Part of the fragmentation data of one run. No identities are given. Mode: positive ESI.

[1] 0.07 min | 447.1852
x <- c(155.070, 173.083, 111.044, 217.110, 215.094, 169.052, 83.050, 129.056, 231.089, 99.045)
intensity <- c(999, 359, 357, 210, 202, 177, 80, 79, 71, 68)

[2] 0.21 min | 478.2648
x <- c(433.206, 155.070, 478.265, 173.083, 434.211, 389.187, 217.110, 156.076, 111.045, 435.221)
intensity <- c(999, 811, 611, 227, 209, 155, 133, 106, 76, 50)

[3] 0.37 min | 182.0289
x <- c(159.013, 113.964, 131.974, 130.982, 116.966, 144.997, 159.969, 136.076, 141.959, 160.013)
intensity <- c(999, 758, 370, 200, 158, 155, 148, 135, 108, 106)

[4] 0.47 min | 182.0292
x <- c(159.013, 113.964, 131.974, 159.969, 130.982, 116.966, 141.959, 144.997, 160.014, 156.997)
intensity <- c(999, 955, 478, 216, 213, 161, 153, 143, 110, 75)

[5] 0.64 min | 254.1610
x <- c(192.077, 209.103, 149.071, 193.080, 193.097, 210.107, 89.060, 107.071, 175.050, 213.922)
intensity <- c(999, 602, 290, 119, 84, 66, 43, 37, 34, 24)

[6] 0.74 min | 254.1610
x <- c(192.077, 209.103, 193.081, 149.071, 210.107, 175.050, 213.923, 89.060, 103.076)
intensity <- c(999, 583, 108, 83, 66, 30, 17, 16, 14)

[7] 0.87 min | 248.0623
x <- c(183.013, 248.063, 114.092, 118.088, 111.046, 224.930, 84.961, 115.076, 226.956, 115.096)
intensity <- c(999, 517, 462, 344, 285, 219, 133, 131, 125, 123)

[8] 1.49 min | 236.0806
x <- c(213.923, 236.080, 155.070, 183.912, 201.926, 193.006, 203.938, 163.028, 169.933, 231.933)
intensity <- c(999, 553, 450, 269, 230, 204, 197, 177, 176, 167)

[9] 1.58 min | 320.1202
x <- c(303.099, 87.045, 261.135, 232.072, 156.140, 129.053, 233.076, 155.072, 100.077)
intensity <- c(999, 970, 929, 766, 484, 467, 467, 424, 422)

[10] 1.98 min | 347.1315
x <- c(347.131, 114.092, 155.072, 259.081, 128.145, 173.082, 136.064, 301.129, 140.071, 104.000)
intensity <- c(999, 61, 20, 16, 14, 10, 10, 9, 8, 8)

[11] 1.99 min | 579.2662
x <- c(301.127, 214.059, 302.129, 301.095, 215.064, 303.135)
intensity <- c(999, 257, 159, 51, 17, 12)

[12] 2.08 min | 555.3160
x <- c(289.152, 290.155, 145.075, 289.122, 189.066, 291.161, 301.023, 523.677, 399.364)
intensity <- c(999, 192, 149, 54, 48, 14, 14, 13, 11)

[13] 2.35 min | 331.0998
x <- c(259.077, 286.034, 299.115, 215.054, 124.077, 96.082, 233.099, 189.072, 244.111, 187.057)
intensity <- c(999, 276, 166, 99, 46, 42, 39, 37, 33, 33)

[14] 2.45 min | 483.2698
x <- c(167.081, 83.086, 149.071, 249.159, 168.085, 193.097, 121.076, 250.163, 123.092, 84.089)
intensity <- c(999, 203, 130, 111, 98, 28, 25, 22, 20, 13)

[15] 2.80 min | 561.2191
x <- c(219.076, 237.087, 107.071, 281.113, 89.060, 193.097, 220.079, 238.090, 282.116, 175.050)
intensity <- c(999, 557, 481, 426, 255, 205, 132, 80, 76, 66)

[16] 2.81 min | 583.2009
x <- c(303.095, 304.098, 193.097, 305.100)
intensity <- c(999, 161, 21, 13)

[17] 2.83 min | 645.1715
x <- c(365.065, 191.023, 163.028, 366.068, 209.033, 181.038, 383.076, 145.017, 119.002, 192.026)
intensity <- c(999, 999, 681, 184, 179, 176, 172, 79, 75, 62)

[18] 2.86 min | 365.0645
x <- c(191.023, 163.028, 365.065, 181.038, 119.002, 209.033, 145.017, 84.960, 137.012, 100.991)
intensity <- c(999, 982, 308, 282, 174, 172, 95, 83, 74, 70)

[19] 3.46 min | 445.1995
x <- c(123.092, 149.071, 103.076, 89.060, 297.134, 271.155, 124.095, 106.066, 445.198, 108.069)
intensity <- c(999, 402, 149, 107, 91, 88, 79, 59, 58, 58)

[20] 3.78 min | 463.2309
x <- c(463.230, 123.092, 249.087, 149.071, 403.150, 271.155, 268.084, 315.144, 187.089, 377.133)
intensity <- c(999, 212, 82, 76, 47, 26, 25, 21, 20, 20)

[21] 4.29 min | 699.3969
x <- c(155.070, 173.081, 156.074, 217.107, 89.060, 111.044, 699.399, 133.086, 174.084, 218.110)
intensity <- c(999, 367, 286, 265, 246, 194, 115, 111, 109, 102)

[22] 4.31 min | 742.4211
x <- c(155.070, 173.081, 217.107, 89.060, 742.421, 111.044, 156.074, 261.133, 133.086, 389.180)
intensity <- c(999, 393, 275, 263, 188, 169, 157, 131, 122, 110)

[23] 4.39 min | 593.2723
x <- c(123.092, 155.070, 99.044, 149.071, 217.107, 173.081, 433.207, 271.155, 111.044, 297.134)
intensity <- c(999, 762, 688, 417, 257, 219, 171, 164, 134, 129)

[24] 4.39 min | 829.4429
x <- c(155.070, 173.081, 89.060, 217.107, 111.044, 133.086, 261.133, 389.180, 137.060, 433.207)
intensity <- c(999, 380, 303, 273, 166, 149, 145, 94, 90, 77)

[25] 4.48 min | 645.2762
x <- c(155.070, 219.076, 149.071, 217.107, 193.097, 365.170, 173.081, 111.044, 259.107, 107.071)
intensity <- c(999, 779, 592, 487, 462, 394, 297, 243, 224, 174)

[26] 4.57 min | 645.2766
x <- c(155.070, 219.076, 217.107, 149.071, 365.170, 193.097, 173.081, 259.108, 111.044, 281.113)
intensity <- c(999, 846, 631, 605, 505, 491, 324, 299, 253, 202)

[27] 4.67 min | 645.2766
x <- c(155.070, 219.076, 149.071, 217.107, 193.097, 365.170, 173.081, 259.108, 111.044, 107.071)
intensity <- c(999, 917, 669, 598, 503, 411, 365, 311, 301, 195)

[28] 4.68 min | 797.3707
x <- c(155.070, 259.108, 173.081, 217.107, 111.044, 193.097, 231.113, 156.074, 303.134, 797.370)
intensity <- c(999, 432, 292, 251, 193, 160, 121, 120, 106, 104)

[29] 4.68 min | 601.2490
x <- c(155.070, 219.076, 193.097, 149.071, 173.081, 217.107, 261.133, 111.044, 321.144, 435.176)
intensity <- c(999, 944, 614, 392, 301, 255, 203, 181, 167, 166)

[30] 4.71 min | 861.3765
x <- c(155.070, 219.076, 149.071, 217.107, 259.108, 173.081, 193.097, 365.171, 111.044, 861.373)
intensity <- c(999, 458, 390, 356, 323, 310, 274, 232, 203, 188)

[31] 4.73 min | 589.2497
x <- c(219.076, 233.092, 149.071, 107.071, 339.155, 89.060, 281.113, 237.087, 193.061, 103.076)
intensity <- c(999, 716, 491, 438, 425, 372, 252, 249, 240, 214)

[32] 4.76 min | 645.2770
x <- c(219.076, 155.070, 217.107, 149.071, 193.097, 259.108, 173.081, 365.170, 111.044, 107.071)
intensity <- c(999, 990, 841, 793, 543, 442, 430, 430, 345, 247)

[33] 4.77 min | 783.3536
x <- c(155.070, 173.081, 111.044, 401.180, 217.107, 259.108, 193.097, 365.170, 149.071, 185.081)
intensity <- c(999, 565, 523, 479, 477, 442, 307, 294, 265, 203)

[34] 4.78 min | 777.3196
x <- c(219.076, 217.107, 155.070, 281.113, 107.071, 173.081, 89.060, 220.080, 325.139, 261.133)
intensity <- c(999, 480, 343, 325, 225, 225, 141, 126, 118, 117)

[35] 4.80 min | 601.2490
x <- c(155.070, 219.076, 193.097, 149.071, 173.081, 217.107, 261.133, 111.044, 175.086, 321.144)
intensity <- c(999, 954, 577, 396, 344, 317, 244, 223, 189, 165)

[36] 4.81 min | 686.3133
x <- c(155.070, 219.076, 217.107, 173.081, 389.180, 261.133, 111.044, 669.286, 433.207, 281.113)
intensity <- c(999, 708, 455, 401, 241, 193, 184, 161, 116, 113)

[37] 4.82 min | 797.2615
x <- c(361.117, 251.080, 471.153, 273.064, 362.120, 155.070, 163.028, 252.083, 317.091, 472.157)
intensity <- c(999, 872, 231, 212, 184, 168, 110, 81, 66, 65)

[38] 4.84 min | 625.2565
x <- c(155.070, 173.081, 217.107, 219.076, 111.044, 156.074, 237.087, 389.181, 433.206, 193.097)
intensity <- c(999, 538, 384, 363, 200, 147, 117, 115, 97, 93)

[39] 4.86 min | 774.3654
x <- c(155.070, 219.076, 217.107, 173.081, 261.133, 111.046, 418.161, 433.206, 477.232, 281.113)
intensity <- c(999, 631, 377, 356, 263, 185, 139, 123, 118, 112)

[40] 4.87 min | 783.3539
x <- c(155.070, 173.081, 111.044, 217.107, 259.107, 617.279, 185.081, 129.055, 149.071, 401.180)
intensity <- c(999, 529, 496, 427, 270, 215, 211, 200, 178, 174)

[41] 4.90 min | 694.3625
x <- c(155.070, 649.307, 217.107, 173.081, 111.044, 156.074, 694.362, 650.309, 83.050, 261.133)
intensity <- c(999, 344, 278, 257, 142, 83, 81, 81, 58, 45)

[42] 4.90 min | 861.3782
x <- c(155.070, 219.076, 149.071, 217.107, 259.107, 193.097, 173.081, 111.044, 365.170, 433.206)
intensity <- c(999, 441, 395, 362, 325, 310, 281, 243, 234, 135)

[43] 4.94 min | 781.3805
x <- c(155.070, 173.081, 217.107, 111.044, 156.073, 83.050, 89.060, 261.133, 129.055, 127.075)
intensity <- c(999, 333, 267, 167, 91, 75, 74, 62, 56, 53)

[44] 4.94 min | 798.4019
x <- c(155.070, 173.081, 217.107, 111.044, 259.107, 156.074, 261.133, 781.384, 83.050, 433.206)
intensity <- c(999, 336, 273, 173, 147, 112, 68, 65, 60, 58)

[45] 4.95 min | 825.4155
x <- c(155.070, 173.081, 217.107, 111.044, 89.060, 156.074, 261.133, 83.050, 389.180, 433.207)
intensity <- c(999, 350, 272, 165, 98, 87, 78, 74, 63, 57)

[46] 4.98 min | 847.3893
x <- c(847.393, 200.237, 155.070, 201.241, 524.197, 524.701, 116.144, 450.165, 173.081, 416.147)
intensity <- c(999, 553, 25, 24, 23, 11, 11, 9, 7, 6)

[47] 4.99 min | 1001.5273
x <- c(155.070, 173.081, 217.107, 111.044, 89.060, 352.116, 156.074, 261.133, 83.050, 133.086)
intensity <- c(999, 311, 233, 164, 160, 130, 89, 86, 86, 72)

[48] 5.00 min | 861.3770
x <- c(155.070, 219.076, 149.071, 217.107, 259.107, 193.097, 173.081, 365.170, 111.044, 433.206)
intensity <- c(999, 449, 410, 387, 349, 324, 292, 272, 237, 176)

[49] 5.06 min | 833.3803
x <- c(155.070, 111.044, 173.081, 217.107, 833.377, 129.055, 229.107, 433.206, 83.050, 156.074)
intensity <- c(999, 415, 395, 350, 298, 159, 137, 103, 91, 85)

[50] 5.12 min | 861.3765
x <- c(155.070, 219.076, 149.071, 217.107, 259.107, 193.097, 365.170, 173.081, 111.044, 433.206)
intensity <- c(999, 428, 363, 308, 291, 284, 241, 241, 229, 107)

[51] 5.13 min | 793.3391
x <- c(149.071, 155.070, 123.092, 219.076, 259.108, 217.107, 193.097, 365.171, 297.134, 173.081)
intensity <- c(999, 516, 446, 376, 351, 337, 328, 287, 211, 211)

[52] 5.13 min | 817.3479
x <- c(155.070, 219.076, 193.097, 217.107, 149.071, 173.081, 259.107, 111.044, 365.170, 389.180)
intensity <- c(999, 500, 323, 270, 265, 262, 208, 178, 152, 120)

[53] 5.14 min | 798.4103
x <- c(155.070, 173.081, 217.107, 111.044, 433.206, 693.333, 261.133, 156.074, 649.305, 389.180)
intensity <- c(999, 309, 282, 163, 144, 118, 117, 88, 78, 60)

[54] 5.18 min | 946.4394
x <- c(155.070, 219.076, 217.107, 173.081, 111.044, 433.206, 156.073, 261.133, 649.306, 281.113)
intensity <- c(999, 459, 367, 296, 190, 168, 85, 79, 71, 65)

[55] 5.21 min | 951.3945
x <- c(951.394, 155.070, 907.403, 219.077, 149.073, 908.426, 217.110, 156.076, 261.074, 193.099)
intensity <- c(999, 36, 21, 16, 13, 11, 10, 8, 8, 8)

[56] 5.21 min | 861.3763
x <- c(155.070, 219.076, 217.107, 259.107, 149.071, 173.081, 193.097, 365.170, 111.044, 433.206)
intensity <- c(999, 462, 414, 405, 396, 312, 312, 282, 248, 173)

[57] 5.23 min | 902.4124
x <- c(155.070, 219.076, 217.107, 173.081, 111.044, 389.181, 433.206, 261.133, 156.074, 281.113)
intensity <- c(999, 417, 374, 324, 155, 125, 112, 93, 81, 71)

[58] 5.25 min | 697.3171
x <- c(155.070, 173.081, 217.107, 219.076, 111.044, 417.212, 247.108, 129.055, 156.074, 193.061)
intensity <- c(999, 646, 605, 475, 340, 199, 166, 133, 98, 94)

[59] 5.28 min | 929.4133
x <- c(155.070, 219.076, 217.107, 173.081, 111.044, 433.207, 261.133, 156.074, 83.050, 389.181)
intensity <- c(999, 356, 351, 315, 193, 138, 76, 69, 64, 61)

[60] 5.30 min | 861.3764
x <- c(155.070, 219.076, 217.107, 149.071, 259.107, 173.081, 193.097, 365.170, 111.044, 433.207)
intensity <- c(999, 474, 425, 420, 399, 315, 305, 267, 247, 174)

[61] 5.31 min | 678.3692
x <- c(155.070, 173.081, 633.311, 217.107, 111.044, 678.369, 634.314, 389.180, 129.055, 83.050)
intensity <- c(999, 658, 619, 398, 270, 197, 134, 124, 114, 69)

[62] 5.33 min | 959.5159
x <- c(155.070, 173.081, 633.312, 123.081, 217.107, 111.044, 149.071, 271.144, 327.207, 634.314)
intensity <- c(999, 622, 386, 367, 357, 250, 232, 204, 173, 145)

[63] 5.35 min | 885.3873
x <- c(155.070, 219.076, 217.107, 173.081, 111.044, 389.180, 433.207, 261.133, 156.074, 83.050)
intensity <- c(999, 473, 349, 339, 177, 113, 101, 98, 82, 65)

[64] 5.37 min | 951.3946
x <- c(951.394, 155.070, 907.402, 219.080, 908.406, 217.107, 173.083, 149.073, 486.192, 111.046)
intensity <- c(999, 29, 17, 11, 10, 9, 8, 8, 7, 7)

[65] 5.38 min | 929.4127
x <- c(155.070, 219.076, 217.107, 173.081, 111.044, 433.207, 156.074, 261.133, 281.113, 83.050)
intensity <- c(999, 470, 384, 300, 191, 161, 83, 80, 72, 60)

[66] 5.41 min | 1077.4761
x <- c(155.070, 219.076, 217.107, 259.108, 149.071, 173.081, 193.097, 111.044, 365.170, 213.102)
intensity <- c(999, 364, 320, 319, 292, 268, 253, 223, 167, 106)

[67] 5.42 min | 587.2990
x <- c(155.070, 173.081, 217.107, 111.044, 156.074, 129.055, 83.050, 389.180, 208.102, 174.084)
intensity <- c(999, 586, 290, 286, 150, 132, 111, 102, 92, 78)

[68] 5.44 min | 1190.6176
x <- c(155.070, 173.081, 217.107, 111.044, 89.060, 156.074, 83.050, 261.133, 137.060, 199.096)
intensity <- c(999, 311, 218, 180, 110, 78, 71, 68, 64, 53)

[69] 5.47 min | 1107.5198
x <- c(1107.518, 155.070, 242.285, 200.240, 173.081, 111.046, 149.072, 217.109, 83.050, 243.290)
intensity <- c(999, 91, 66, 39, 34, 24, 11, 10, 10, 9)

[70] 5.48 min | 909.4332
x <- c(155.070, 173.081, 217.107, 111.044, 156.074, 83.050, 433.207, 261.133, 127.075, 389.180)
intensity <- c(999, 235, 209, 162, 84, 73, 54, 50, 49, 48)

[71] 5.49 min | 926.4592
x <- c(155.070, 173.081, 217.107, 111.044, 156.074, 83.050, 909.432, 433.206, 129.055, 389.180)
intensity <- c(999, 241, 214, 154, 97, 62, 58, 55, 44, 44)

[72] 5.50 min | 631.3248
x <- c(155.070, 208.102, 173.081, 217.107, 111.044, 100.052, 316.152, 89.060, 83.050, 156.074)
intensity <- c(999, 372, 347, 238, 221, 141, 118, 117, 107, 90)

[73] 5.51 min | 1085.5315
x <- c(155.070, 173.081, 217.107, 111.044, 83.050, 156.074, 89.060, 129.055, 433.206, 389.181)
intensity <- c(999, 302, 211, 185, 87, 84, 71, 66, 59, 54)

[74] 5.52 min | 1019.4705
x <- c(200.237, 1019.466, 155.070, 217.107, 201.241, 173.083, 233.096, 111.046, 219.080, 116.144)
intensity <- c(999, 911, 211, 77, 69, 68, 56, 52, 51, 18)

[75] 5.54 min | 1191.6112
x <- c(155.070, 123.081, 217.107, 173.081, 111.044, 865.406, 271.144, 149.071, 156.074, 433.207)
intensity <- c(999, 250, 243, 225, 150, 141, 123, 108, 75, 69)

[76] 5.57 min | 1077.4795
x <- c(155.070, 219.076, 259.107, 149.071, 217.107, 173.081, 193.097, 111.044, 365.170, 433.206)
intensity <- c(999, 343, 316, 307, 291, 263, 257, 228, 187, 89)

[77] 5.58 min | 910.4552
x <- c(155.070, 173.081, 217.107, 111.044, 156.074, 433.207, 83.050, 865.405, 389.180, 127.076)
intensity <- c(999, 235, 227, 157, 115, 73, 67, 66, 47, 44)

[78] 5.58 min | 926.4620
x <- c(155.070, 173.081, 217.107, 111.044, 433.206, 156.074, 83.050, 389.180, 261.133, 129.055)
intensity <- c(999, 282, 274, 190, 88, 73, 62, 57, 56, 52)

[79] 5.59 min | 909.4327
x <- c(155.070, 173.081, 217.107, 111.044, 156.074, 433.207, 83.050, 129.055, 127.075, 199.096)
intensity <- c(999, 245, 204, 182, 73, 71, 70, 53, 49, 47)

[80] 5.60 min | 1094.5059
x <- c(155.070, 259.107, 219.076, 217.107, 149.071, 173.081, 193.097, 111.044, 365.170, 303.133)
intensity <- c(999, 342, 322, 289, 287, 260, 243, 213, 168, 80)

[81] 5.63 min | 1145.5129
x <- c(155.070, 219.076, 217.107, 173.081, 111.044, 433.207, 156.074, 83.050, 261.133, 129.055)
intensity <- c(999, 343, 288, 252, 175, 101, 81, 74, 61, 55)

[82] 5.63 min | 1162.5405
x <- c(155.070, 219.076, 217.107, 173.081, 111.044, 433.206, 156.074, 261.133, 83.050, 649.306)
intensity <- c(999, 367, 311, 254, 177, 139, 79, 73, 70, 59)

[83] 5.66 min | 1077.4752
x <- c(155.070, 219.076, 259.107, 217.107, 149.071, 173.081, 193.097, 111.044, 365.170, 433.206)
intensity <- c(999, 349, 343, 319, 314, 269, 258, 234, 185, 103)

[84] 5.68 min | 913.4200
x <- c(155.070, 173.081, 219.076, 217.107, 111.044, 129.055, 433.206, 156.074, 417.211, 389.180)
intensity <- c(999, 529, 502, 453, 270, 113, 89, 87, 86, 79)

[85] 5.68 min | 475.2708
x <- c(123.092, 123.081, 155.070, 297.123, 415.196, 149.071, 199.096, 124.095, 111.044, 193.061)
intensity <- c(999, 507, 477, 210, 188, 140, 81, 80, 75, 67)

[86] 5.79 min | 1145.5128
x <- c(155.070, 219.076, 217.107, 173.081, 111.044, 433.207, 156.074, 83.050, 261.133, 325.139)
intensity <- c(999, 378, 302, 250, 188, 108, 82, 69, 62, 51)

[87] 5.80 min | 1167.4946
x <- c(1167.494, 155.070, 173.081, 219.077, 111.045, 156.075, 217.109, 593.242, 592.238, 592.736)
intensity <- c(999, 152, 44, 44, 44, 36, 35, 26, 23, 19)

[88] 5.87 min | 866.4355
x <- c(155.070, 173.081, 217.107, 111.044, 849.410, 156.074, 389.180, 83.050, 129.055, 850.415)
intensity <- c(999, 378, 272, 214, 102, 100, 89, 66, 60, 56)

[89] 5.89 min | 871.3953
x <- c(871.393, 155.070, 173.081, 103.076, 217.107, 111.044, 149.071, 433.204, 83.050, 193.098)
intensity <- c(999, 192, 68, 67, 55, 50, 36, 22, 22, 21)

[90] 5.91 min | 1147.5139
x <- c(1147.513, 155.070, 173.081, 217.110, 156.076, 219.076, 111.044, 433.215, 174.087, 83.050)
intensity <- c(999, 892, 261, 239, 232, 188, 162, 87, 85, 73)

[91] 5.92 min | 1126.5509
x <- c(155.070, 173.081, 217.107, 111.044, 156.074, 83.050, 129.055, 433.207, 127.075, 389.181)
intensity <- c(999, 225, 210, 152, 109, 73, 48, 46, 46, 42)

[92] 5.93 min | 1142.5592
x <- c(155.070, 173.081, 217.107, 111.044, 156.074, 83.050, 129.055, 433.207, 127.075, 389.180)
intensity <- c(999, 250, 206, 166, 81, 73, 52, 49, 48, 42)

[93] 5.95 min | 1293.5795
x <- c(155.070, 219.076, 259.108, 217.107, 149.071, 173.081, 111.044, 193.097, 365.171, 231.113)
intensity <- c(999, 298, 285, 267, 254, 233, 215, 213, 122, 74)

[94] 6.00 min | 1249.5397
x <- c(155.070, 219.076, 173.081, 217.107, 149.071, 259.108, 193.097, 111.044, 365.170, 303.133)
intensity <- c(999, 320, 268, 258, 246, 226, 216, 184, 94, 79)

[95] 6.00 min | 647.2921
x <- c(155.070, 217.107, 173.081, 111.044, 156.074, 103.076, 83.050, 149.071, 129.055, 127.075)
intensity <- c(999, 268, 263, 185, 115, 90, 78, 62, 57, 51)

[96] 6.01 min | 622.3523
x <- c(103.076, 155.070, 195.050, 147.102, 217.107, 173.081, 183.050, 221.066, 225.043, 111.044)
intensity <- c(999, 386, 285, 274, 154, 148, 90, 89, 85, 83)

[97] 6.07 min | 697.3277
x <- c(697.330, 155.070, 217.107, 173.081, 111.044, 101.060, 129.091, 219.076, 103.076, 345.153)
intensity <- c(999, 482, 199, 165, 117, 105, 76, 69, 58, 49)

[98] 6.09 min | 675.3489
x <- c(123.081, 155.070, 297.123, 217.107, 173.081, 397.212, 219.076, 111.044, 103.076, 193.061)
intensity <- c(999, 931, 534, 530, 402, 355, 286, 270, 175, 162)

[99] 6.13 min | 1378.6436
x <- c(155.070, 219.076, 217.107, 173.081, 111.044, 433.207, 83.050, 156.074, 261.133, 389.180)
intensity <- c(999, 357, 289, 243, 173, 111, 74, 70, 66, 50)

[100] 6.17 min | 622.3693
x <- c(253.164, 155.070, 103.076, 397.212, 129.091, 89.060, 133.086, 147.101, 217.107, 561.291)
intensity <- c(999, 879, 817, 629, 573, 399, 313, 303, 202, 198)

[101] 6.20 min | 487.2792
x <- c(123.081, 193.061, 315.134, 411.228, 297.123, 175.050, 124.084, 412.231, 316.137, 194.064)
intensity <- c(999, 612, 342, 253, 136, 122, 88, 84, 61, 60)

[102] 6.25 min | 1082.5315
x <- c(155.070, 173.081, 217.107, 111.044, 156.074, 83.050, 129.055, 389.180, 127.075, 101.060)
intensity <- c(999, 321, 217, 215, 101, 74, 73, 55, 45, 43)

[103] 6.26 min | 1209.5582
x <- c(155.070, 173.081, 217.107, 111.044, 156.074, 83.050, 389.180, 129.055, 127.075, 433.206)
intensity <- c(999, 327, 221, 173, 78, 77, 75, 49, 48, 37)

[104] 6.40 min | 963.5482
x <- c(493.267, 393.178, 494.270, 349.188, 155.070, 394.181, 173.081, 217.107, 350.191, 111.044)
intensity <- c(999, 488, 309, 144, 142, 115, 37, 34, 33, 32)

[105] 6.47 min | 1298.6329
x <- c(155.070, 173.081, 111.044, 217.107, 83.050, 156.074, 129.055, 389.180, 127.075, 433.206)
intensity <- c(999, 298, 221, 208, 81, 77, 74, 51, 45, 41)

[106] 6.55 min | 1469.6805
x <- c(155.070, 173.081, 217.107, 111.044, 83.050, 156.074, 127.075, 129.055, 389.180, 433.207)
intensity <- c(999, 238, 213, 170, 76, 63, 49, 47, 45, 39)

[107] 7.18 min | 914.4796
x <- c(297.046, 103.076, 155.070, 298.046, 285.009, 283.030, 147.102, 173.081, 217.107, 111.044)
intensity <- c(999, 847, 506, 277, 234, 207, 147, 124, 124, 121)

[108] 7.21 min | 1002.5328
x <- c(297.046, 103.076, 155.070, 285.009, 298.046, 283.030, 173.081, 111.044, 147.101, 217.107)
intensity <- c(999, 993, 818, 299, 258, 232, 220, 211, 203, 189)

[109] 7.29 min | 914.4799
x <- c(297.046, 103.076, 155.070, 298.046, 285.009, 283.030, 147.102, 89.060, 217.107, 111.044)
intensity <- c(999, 826, 328, 274, 224, 205, 168, 93, 90, 85)

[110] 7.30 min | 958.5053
x <- c(155.070, 297.046, 103.076, 173.081, 111.044, 217.107, 298.047, 285.009, 283.030, 147.101)
intensity <- c(999, 778, 750, 277, 236, 224, 200, 189, 177, 155)

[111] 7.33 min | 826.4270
x <- c(297.046, 103.076, 155.070, 298.046, 283.030, 285.009, 147.102, 173.081, 89.060, 111.044)
intensity <- c(999, 735, 364, 273, 201, 175, 137, 115, 111, 100)

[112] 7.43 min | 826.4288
x <- c(297.046, 103.076, 155.070, 298.046, 285.009, 283.030, 147.102, 89.060, 299.043, 173.081)
intensity <- c(999, 955, 272, 269, 178, 175, 158, 125, 89, 81)

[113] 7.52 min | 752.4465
x <- c(103.076, 239.095, 147.102, 89.060, 147.047, 240.096, 221.084, 752.445, 133.086, 207.087)
intensity <- c(999, 333, 284, 119, 113, 73, 71, 68, 62, 54)

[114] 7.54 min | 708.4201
x <- c(103.076, 239.095, 147.101, 147.047, 89.060, 240.095, 708.420, 221.084, 133.086, 104.079)
intensity <- c(999, 275, 234, 113, 107, 63, 59, 58, 57, 50)

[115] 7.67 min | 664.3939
x <- c(103.076, 147.101, 239.095, 147.047, 89.060, 664.394, 207.087, 251.113, 240.096, 104.079)
intensity <- c(999, 243, 243, 124, 79, 66, 64, 61, 55, 53)

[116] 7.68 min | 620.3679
x <- c(103.076, 147.101, 239.095, 147.047, 207.087, 251.113, 620.367, 89.060, 181.071, 104.079)
intensity <- c(999, 285, 224, 114, 102, 102, 72, 60, 56, 52)

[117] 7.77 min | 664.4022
x <- c(103.076, 299.061, 239.095, 300.062, 301.059, 147.101, 89.060, 133.086, 147.047, 221.084)
intensity <- c(999, 477, 476, 387, 270, 244, 189, 104, 103, 94)

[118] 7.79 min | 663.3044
x <- c(299.061, 103.076, 300.062, 239.095, 147.101, 89.060, 301.059, 133.086, 147.047, 283.029)
intensity <- c(999, 775, 284, 265, 192, 158, 101, 96, 75, 69)

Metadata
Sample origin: Homo sapiens
Mass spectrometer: Q Exactive
Study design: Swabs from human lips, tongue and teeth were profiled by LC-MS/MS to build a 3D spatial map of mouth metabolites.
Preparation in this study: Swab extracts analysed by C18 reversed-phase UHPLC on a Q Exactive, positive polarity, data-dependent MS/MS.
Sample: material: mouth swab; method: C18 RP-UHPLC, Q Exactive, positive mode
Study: 3DMouth - A spatial analysis of the human mouth metabolites
